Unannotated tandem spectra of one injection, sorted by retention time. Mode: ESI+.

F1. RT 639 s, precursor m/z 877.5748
strong (>30%): 577.512 578.515 603.528 604.532
medium (5-30%): 265.252 575.500 576.503 605.547 606.548 860.771 874.983
weak (<5%): 266.256 339.289 550.488 551.500 552.502 579.528 580.530

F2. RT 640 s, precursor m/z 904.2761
strong (>30%): 603.529 604.532
medium (5-30%): 578.519 605.540 886.787
weak (<5%): 265.252 339.289 577.515 606.547 630.550 632.567

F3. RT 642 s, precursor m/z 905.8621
strong (>30%): 604.533 605.536 606.539
medium (5-30%): 578.516 579.522 580.524 603.529 631.554 632.557 888.793
weak (<5%): 266.255 577.509 607.554 608.554 630.548 633.567 902.913

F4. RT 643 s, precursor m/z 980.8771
strong (>30%): 629.538 656.565 657.569 681.570 963.822
medium (5-30%): 339.290 340.290 602.520 603.526 605.540 627.527 628.534 630.549 631.552 655.561 679.561 680.565 895.763

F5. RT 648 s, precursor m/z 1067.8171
strong (>30%): 195.036 1067.812
medium (5-30%): 744.664 909.778 985.798
weak (<5%): 116.969 985.843

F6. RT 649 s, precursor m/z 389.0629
strong (>30%): 116.968 195.036
medium (5-30%): 371.056
weak (<5%): 134.978 152.988 329.010 389.067

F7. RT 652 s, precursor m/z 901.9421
strong (>30%): 577.520 578.517 601.517 602.521 603.534 604.536 883.775
medium (5-30%): 575.498 576.504 605.547 627.534 628.532 629.542 629.573 630.549 884.755 884.786 898.913

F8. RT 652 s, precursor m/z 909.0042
strong (>30%): 605.538 606.544 607.551 608.556 609.560
medium (5-30%): 579.520 580.527 581.529 604.531 633.569 634.567 635.575 891.812
weak (<5%): 578.516 603.527

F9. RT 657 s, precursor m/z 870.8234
strong (>30%): 582.542 870.818
medium (5-30%): 580.538 581.536 583.545
weak (<5%): 547.469 567.530 568.528 569.534 571.476 573.488 579.519 594.543 595.551 596.551 597.562 599.495 750.581

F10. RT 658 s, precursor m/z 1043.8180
strong (>30%): 195.036 1043.809
medium (5-30%): 961.812
weak (<5%): 116.968 983.729

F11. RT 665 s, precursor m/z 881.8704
strong (>30%): 579.531 580.535 608.567
medium (5-30%): 551.500 552.504 607.562
weak (<5%): 636.597

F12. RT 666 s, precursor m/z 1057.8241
strong (>30%): 195.035 1057.824
medium (5-30%): 603.528 604.531 963.817 975.835
weak (<5%): 116.969 659.600 757.670 758.670 911.770 911.808 912.808 937.796 963.850 989.835 997.810 997.839

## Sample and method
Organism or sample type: Homo sapiens
Method: positive mode QTOF
Material: cultured liver cells
Strain: Huh-7
Data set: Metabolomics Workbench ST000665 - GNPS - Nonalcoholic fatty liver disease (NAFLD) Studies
